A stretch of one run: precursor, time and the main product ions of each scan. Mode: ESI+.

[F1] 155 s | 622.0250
622.0278 100
525.2880 10
526.2863 9
540.0219 8
247.9352 7
477.9872 7
619.1766 6
290.9427 5
610.9415 5
269.9414 5
393.9649 4
396.9569 4
267.9356 4
365.2196 4
329.9588 4
475.9900 4
495.2231 4
524.9789 4

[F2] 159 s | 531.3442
486.2904 100
516.3039 55
487.2929 28
292.1732 20
190.1087 13
366.2124 13
488.2958 10
264.1807 10
248.1473 9
336.1989 8
261.1106 7
458.7539 6
468.2759 6
531.3458 6
79.0561 5
221.1458 5
458.3004 5
160.0974 5

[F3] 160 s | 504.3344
504.3391 100
459.2812 27
460.2805 11
486.2970 6
177.1110 5
133.0884 4
501.3086 4
395.2451 4
279.1720 4
487.2936 3
292.1797 3
89.0628 3
371.2231 3
248.1480 3
262.1620 3
381.1737 3
232.1508 2
308.2089 2

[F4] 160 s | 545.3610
500.3062 100
530.3177 64
350.2121 28
306.1888 27
174.1129 26
501.3124 22
218.1438 21
424.2495 21
262.1670 20
531.3238 17
380.2264 15
204.1242 14
502.3199 13
130.0862 12
512.3078 10
497.2215 10
350.2473 10
468.2800 9

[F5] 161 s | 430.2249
415.2592 100
367.1910 87
428.2372 77
131.9326 54
222.1405 52
228.1234 51
117.0491 51
376.7222 46
263.1427 45
227.0836 45
200.0044 44
191.1386 44
226.1106 37
189.1131 36
177.1145 35
409.9163 34
337.1587 33
221.1366 33

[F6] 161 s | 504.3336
504.3378 100
459.2808 25
133.0850 7
177.1129 6
486.2928 5
460.2736 4
309.1861 2
221.1372 2
487.2306 2
487.3004 2
351.2167 1
89.0669 1
262.1621 1
103.0386 1
415.2560 1
486.2421 1
307.1951 1
461.2762 1

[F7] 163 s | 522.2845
522.2870 100
519.3214 18
217.1065 9
110.0772 8
459.2957 7
328.1687 7
367.1030 7
91.0549 7
520.3335 7
279.1367 7
101.0766 6
333.1913 6
152.0653 6
516.7783 6
474.2663 6
235.0879 6
260.0928 6
268.1474 5

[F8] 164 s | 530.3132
530.3170 100
336.1990 38
292.1757 20
337.2016 13
248.1459 12
514.2878 9
502.3131 9
380.2306 9
293.1801 8
204.1235 7
449.5084 6
308.1989 6
156.0755 6
207.1231 6
473.2863 6
95.0480 5
235.1283 5
105.0706 5

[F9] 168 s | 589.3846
574.3441 100
336.2037 24
350.2186 23
544.3315 23
575.3447 21
380.2274 19
292.1745 18
204.1228 17
248.1471 13
424.2525 12
546.3452 12
306.1909 11
468.2800 7
262.1691 5
160.0969 5
545.3422 5
394.2447 4
293.1829 4

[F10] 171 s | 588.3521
350.2178 100
306.1907 86
588.3555 70
262.1669 49
394.2426 44
218.1373 36
438.2625 36
395.2472 23
351.2187 20
482.2972 16
547.3372 15
308.1960 13
586.2992 12
174.1157 10
526.3277 7
574.3512 7
495.9260 7
370.1493 7

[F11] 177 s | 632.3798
630.3194 100
632.3884 83
394.2413 75
350.2178 60
629.3012 39
591.3713 36
307.2012 35
438.2783 35
629.3293 29
306.2018 26
265.1639 20
177.1089 19
262.1691 19
324.9872 18
323.1868 17
526.3287 17
618.3680 17
397.2279 17

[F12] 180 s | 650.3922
650.3970 100
195.1321 12
621.3285 11
606.3467 11
353.1591 11
566.3171 11
211.1144 9
411.2180 9
208.0726 9
143.0937 8
197.1333 8
246.0953 8
202.1629 8
567.3528 8
216.1413 8
630.3115 8
103.0375 7
186.1268 7

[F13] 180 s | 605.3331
605.3401 100
177.1077 36
591.3652 35
133.0883 27
323.1725 23
221.1391 22
603.1219 20
251.1443 18
602.3354 17
364.9807 17
165.1136 16
480.2762 16
441.0887 16
279.1478 15
235.1133 15
223.1300 15
183.1124 15
348.0705 15

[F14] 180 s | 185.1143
185.1140 100
117.9791 49
163.1132 32
139.1143 21
137.0959 20
125.0937 19
145.1002 19
160.9721 18
93.0723 18

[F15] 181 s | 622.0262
622.0269 100
619.3277 12
103.0389 9
540.0159 8
620.3334 8
104.0451 6
267.9474 6
605.3453 6
573.3029 5
393.9896 5
603.3708 4
117.0718 4
506.8143 4
602.3856 4
367.1994 4
620.5028 4
253.1647 4
247.9392 4

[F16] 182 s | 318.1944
133.0881 100
303.2885 92
221.1378 78
253.1175 60
243.0280 58
178.1166 56
89.0603 53
226.8896 50
195.1235 44
215.1722 42
283.1713 30
90.0615 24
289.1064 23
124.0812 19
223.1051 12
254.1158 12
265.1546 8

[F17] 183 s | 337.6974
133.0843 100
233.0668 59
187.1019 51
151.0970 45
225.1233 44
103.0442 41
305.0988 41
145.0205 40
240.1080 40
318.6963 40
269.1195 40
255.1033 40
89.0568 39
155.1029 39
330.1829 37
264.9948 36
232.1323 35
135.0487 34

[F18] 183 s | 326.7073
133.0862 100
89.0602 96
199.1274 63
103.0409 60
318.2018 40
146.0930 36
137.0598 34
89.0774 34
135.0947 33
178.1258 31
219.1199 31
177.1119 30
308.2984 29
205.1238 28
221.1357 27
245.1161 27
174.9908 26
291.1245 23

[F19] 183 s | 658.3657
658.3723 100
619.3102 14
465.3054 14
561.5102 14
331.1711 13
325.9715 11
141.0877 11
421.0383 11
613.3420 11
419.1124 10
642.3196 10
233.0368 10
543.1527 10
494.3412 9
399.0562 9
489.2388 8
560.3263 8
369.1650 8

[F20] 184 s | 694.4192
694.4197 100
537.5751 26
133.0878 21
340.9960 17
103.0387 17
121.0640 17
687.3151 16
654.9751 15
175.0981 15
306.1859 15
453.0599 15
550.9333 15
679.4145 15
243.1377 14
402.7441 13
692.3785 13
306.1586 13
570.3563 13

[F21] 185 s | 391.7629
375.7250 100
376.2227 48
336.2014 36
306.2034 29
380.2347 28
89.0601 27
350.2135 26
239.1494 26
376.7322 22
213.1373 20
359.1936 20
264.1820 19
384.2425 19
247.1203 18
311.6789 18
218.0925 18
373.1957 18
327.2754 17

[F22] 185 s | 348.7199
177.1142 100
133.0872 94
89.0633 62
309.1891 21
87.0482 20
199.1252 19
318.2027 17
258.0080 12
340.2052 11
265.1634 11
265.1929 10
103.0422 10
243.1485 10
198.0597 10
221.1424 10
340.7076 10
331.2854 10
304.0396 9

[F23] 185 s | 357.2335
89.0607 100
133.0880 95
177.1152 88
340.2125 85
340.7142 60
210.1196 43
221.1383 35
199.1267 26
195.1194 25
131.0737 23
351.2122 22
349.1042 21
166.0888 21
228.0436 20
265.1620 19
307.1730 18
348.7253 18
311.1178 18

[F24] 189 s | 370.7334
89.0600 100
133.0887 90
177.1110 56
103.0394 39
188.1036 30
205.1275 23
265.1659 22
309.1956 22
362.2463 21
250.1445 21
368.2674 20
353.2130 20
191.0918 19
103.0673 19
124.0806 19
211.1676 18
293.1805 18
176.1143 18

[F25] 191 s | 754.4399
754.4418 100
103.0408 28
737.4199 25
133.0864 23
228.1137 18
706.0175 16
737.3740 16
333.7046 16
752.3865 16
751.7615 15
191.0308 14
275.1913 14
247.1305 14
365.2047 14
183.0772 13
177.1181 12
714.0309 12
294.1873 12

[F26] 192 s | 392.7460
133.0847 100
89.0604 70
177.1131 68
221.1372 35
384.2365 24
199.1259 18
384.7398 17
90.0643 8
155.1020 7
309.1889 7
188.1027 6
357.1420 6
391.1727 6
208.1469 5
390.2031 5
134.0964 5
265.1613 5
353.2183 5

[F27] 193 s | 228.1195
228.1226 100
186.9656 18
155.0426 11
91.0652 10
209.1356 10
195.1564 9
167.0905 9
212.0309 3

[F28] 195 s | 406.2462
133.0860 100
193.0494 71
221.1364 58
177.1140 46
89.0616 36
406.2479 30
194.0598 16
175.0976 15
387.1653 14
87.0429 12
134.0880 12
242.1459 11
178.1237 10
237.0792 10
91.0732 9
130.0819 9
176.0978 9
281.1007 9

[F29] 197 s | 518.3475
518.3468 100
516.3090 89
501.3257 83
260.1865 41
435.2584 33
425.2712 32
228.1606 31
512.5146 29
309.2144 29
473.1514 28
279.1852 26
341.2308 26
335.9240 26
137.0740 25
208.1568 23
111.0810 22
453.2722 22
177.1136 21

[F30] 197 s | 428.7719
133.0860 100
221.1448 47
147.1013 39
427.2101 30
103.0393 29
413.2403 27
367.2031 25
185.1701 25
267.1236 24
421.7354 24
226.1019 23
204.0506 22
327.1934 21
134.9923 20
417.7440 20
289.8672 18
413.2068 18
361.9801 18

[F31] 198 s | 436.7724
133.0864 100
89.0608 82
428.2603 49
177.1106 47
221.1403 35
243.1556 15
435.2042 13
415.2597 13
208.1385 12
199.1240 10
134.0867 10
166.0923 9
210.1236 9
384.2574 9
309.1950 9
327.1989 8
397.2446 8
178.1131 8

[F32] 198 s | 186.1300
186.1307 100
145.1013 50
163.1257 18
143.9359 15
167.1065 11
163.9406 10
162.0968 10
168.1215 9

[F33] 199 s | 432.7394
103.0390 100
228.1203 99
133.0825 42
228.1515 37
231.1343 36
156.0752 33
170.1100 32
431.1128 31
397.2152 27
341.2096 26
333.1424 25
221.1374 25
235.0982 25
188.0733 24
289.1782 23
238.1142 22
251.1517 22
177.9785 21

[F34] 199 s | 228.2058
183.1505 100
149.0630 32
228.2045 23
206.1028 21
211.0980 19
150.0830 16
211.9444 13
145.9292 12
187.9301 10
193.9426 10
186.1284 9
150.0629 5
124.9859 4
95.9011 3

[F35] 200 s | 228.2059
183.1507 100
199.2135 29
209.1547 25
213.8101 9

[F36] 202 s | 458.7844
133.0885 100
177.1102 28
89.0617 24
87.0462 21
441.2691 21
450.2729 21
178.1158 12
199.1224 10
103.0403 8
287.1777 8
458.7842 7
137.1321 7
166.0842 7
195.1233 7
333.1479 7
181.0641 6
208.1298 6
428.2658 6

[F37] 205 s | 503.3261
501.2508 100
177.1105 59
133.0907 46
221.1382 38
421.0927 30
295.6971 29
238.0736 28
297.0762 23
166.0871 22
402.1040 22
87.0485 21
484.0815 21
310.0819 21
134.0916 20
153.0532 20
180.1157 20
161.0791 20
89.0618 19

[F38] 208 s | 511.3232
177.1109 100
89.0616 73
133.0869 65
502.8068 50
508.7511 38
114.0932 36
115.0756 30
207.1015 29
139.0983 28
229.1292 28
431.1526 26
208.1339 25
200.0650 24
187.1123 23
292.1319 23
152.0613 23
258.0118 23
342.1859 23

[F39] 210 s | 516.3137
133.0869 100
177.1151 65
193.0513 39
89.0608 36
199.1256 33
482.3172 24
481.3055 24
219.1159 21
231.1273 19
147.0804 18
239.1498 17
309.1951 17
281.0997 17
155.0996 17
221.1352 17
330.2099 16
499.3148 15
132.0712 15

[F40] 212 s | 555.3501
552.2809 100
546.8391 79
555.3428 71
177.1130 68
547.3448 67
265.1650 54
90.0618 50
133.0880 49
430.2361 42
547.8463 41
287.1742 38
89.0635 38
498.1907 37
87.0465 36
189.0453 36
223.9944 35
553.2835 35
210.1138 34

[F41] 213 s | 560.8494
133.0859 100
177.1121 81
89.0602 48
221.1431 40
193.0469 33
309.1907 19
243.1526 13
237.0682 12
102.0722 12
155.1090 11
557.8461 11
111.0763 9
134.0835 9
525.3264 9
475.2105 9
173.1182 8
129.0951 8
189.0482 8

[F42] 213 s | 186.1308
186.1323 100
163.1172 86
139.1214 54
97.0660 29
127.0912 29
121.1016 22
145.1061 16
163.9315 16
123.1213 15
146.1112 13
164.1200 11
144.0027 10

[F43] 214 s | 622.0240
622.0283 100
620.4175 16
133.0840 6
540.0138 5
603.3983 4
605.2965 4
290.9267 4
455.9836 3
605.4122 3
593.3551 3
278.1384 3
269.9413 3
288.9370 3
433.1679 3
333.2069 2
255.1555 2
329.9692 2
331.9527 2

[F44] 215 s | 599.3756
177.1142 100
599.3792 89
133.0854 80
590.8626 70
221.1375 66
89.0618 38
597.3396 36
591.3765 35
175.0974 31
147.0665 29
173.0833 27
593.3621 27
593.8354 27
239.1437 26
242.1544 25
342.1988 24
353.2122 23
193.0562 23

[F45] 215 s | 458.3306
441.3090 100
442.3086 35
133.0851 28
219.1622 27
456.3031 25
205.1458 25
177.1101 21
441.2000 20
103.0781 19
389.7159 19
161.0994 18
256.1213 17
102.1069 17
97.0684 16
366.1472 16
395.8326 16
456.3442 15
175.1427 15

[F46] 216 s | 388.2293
221.1341 100
333.2072 54
87.0443 45
244.1567 45
173.1354 41
160.0424 37
305.1718 35
371.1524 34
289.1772 32
241.1426 31
261.1514 31
355.1718 31
273.0352 30
203.0604 28
327.1916 24
243.1009 23
235.1365 22
306.1834 19

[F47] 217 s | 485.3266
133.0881 100
205.1396 79
442.3040 61
191.1291 55
193.0996 46
483.3727 45
147.0990 43
482.2654 40
228.1190 39
345.2186 38
438.3051 38
95.0614 38
441.2936 35
390.0578 35
387.0593 32
437.2246 32
447.0684 32
281.1699 30

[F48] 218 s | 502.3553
502.3582 100
485.3276 54
486.3323 49
147.1035 36
133.0889 33
500.3435 30
349.1789 28
247.1642 23
188.1109 22
247.1392 21
392.2011 19
446.4763 19
449.1143 19
103.0318 19
397.1910 18
307.2056 17
175.0873 17
205.1476 17

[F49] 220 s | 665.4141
177.1157 100
656.8985 79
622.0296 79
133.0863 60
651.3195 55
665.4206 49
102.0675 40
237.0721 38
281.1010 37
193.0480 36
287.1422 36
657.9033 26
148.1112 25
200.1412 23
91.0775 23
178.1230 22
659.3765 22
221.1442 21

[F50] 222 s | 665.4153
622.0309 100
89.0594 31
662.3335 28
663.8817 25
188.1073 23
131.0705 22
662.9303 22
442.2189 21
325.1252 18
656.9078 17
372.1789 16
317.1339 15
404.2245 15
302.6749 15
267.9393 14
472.6631 14
609.3431 14
373.2272 14

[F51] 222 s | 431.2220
228.1208 100
211.1385 35
177.1130 33
293.2100 30
189.0761 30
333.0824 29
390.1961 29
425.9429 27
96.0780 21
264.1922 21
339.0146 21
347.1431 20
183.1366 20
341.0613 19
312.2224 18
211.0302 18
398.1551 16
398.2620 16

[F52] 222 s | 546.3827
546.3853 100
529.3563 48
530.3623 31
544.3645 29
191.1210 13
536.7281 11
133.0868 11
135.0937 10
249.1668 10
379.1106 10
449.2031 10
306.1864 9
175.1023 9
351.1898 9
101.0617 8
238.1643 8
343.1149 8
422.9929 8

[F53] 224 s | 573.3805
293.1924 100
147.1053 91
191.1216 81
177.1320 67
554.4011 54
307.2130 51
178.0125 48
111.0850 45
453.3061 45
201.1624 44
261.0095 42
235.1485 42
570.4144 42
228.1200 41
565.2329 41
145.0860 39
205.1418 39
573.3811 37

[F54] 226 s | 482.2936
89.0600 100
177.1122 80
221.1403 73
133.0829 57
480.2585 48
276.1514 39
266.1666 33
168.1120 28
131.0728 28
302.2646 25
440.2578 25
173.1233 25
468.2551 25
163.0971 24
193.2177 23
178.1176 23
385.0871 23
473.2928 21

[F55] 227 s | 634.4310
634.4294 100
147.1022 20
304.1469 13
355.0927 12
617.4231 11
618.4012 11
175.1350 10
267.0984 10
399.1689 10
575.8184 10
133.0855 9
445.2578 9
229.1534 8
293.1879 8
397.2396 8
101.0709 8
191.1270 8
573.3789 8

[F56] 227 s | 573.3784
89.0611 100
177.1150 91
133.0853 73
277.2062 70
351.2269 65
535.5139 63
331.2196 60
129.0930 60
442.1591 60
312.0770 54
272.2211 54
373.1899 54
249.1435 51
178.1228 49
570.4238 48
570.2582 47
401.0487 46
439.1335 46

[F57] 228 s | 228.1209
228.1244 100
193.1203 21
145.9285 20
182.1191 17
191.1058 17
211.1301 15
167.1452 13
143.9957 11
196.1770 4

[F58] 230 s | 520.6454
177.1106 100
133.0873 88
228.1208 66
353.2204 37
190.1133 34
305.1761 33
175.1186 33
175.1011 32
80.0530 32
342.2097 31
196.0833 31
407.0503 31
318.1855 30
193.0522 29
125.0598 28
336.0613 28
188.0975 28
243.1482 28

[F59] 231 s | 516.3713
516.3679 100
499.3503 53
300.1891 41
499.3097 40
115.0726 30
289.1634 29
237.0835 27
219.1549 26
101.0995 26
260.1114 25
512.1544 25
197.1238 24
265.1679 24
351.2047 24
431.0255 24
203.1167 23
303.1393 23
312.0912 22

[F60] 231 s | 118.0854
118.0863 100
117.0673 11
118.1149 10
117.2289 10
117.7091 2

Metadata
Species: Homo sapiens
Mass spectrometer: maXis
Study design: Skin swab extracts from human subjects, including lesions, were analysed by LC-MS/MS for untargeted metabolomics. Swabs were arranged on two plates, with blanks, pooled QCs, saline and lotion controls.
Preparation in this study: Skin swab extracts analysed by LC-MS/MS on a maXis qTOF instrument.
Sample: material: skin swab extract
Study: skin swabs
MassIVE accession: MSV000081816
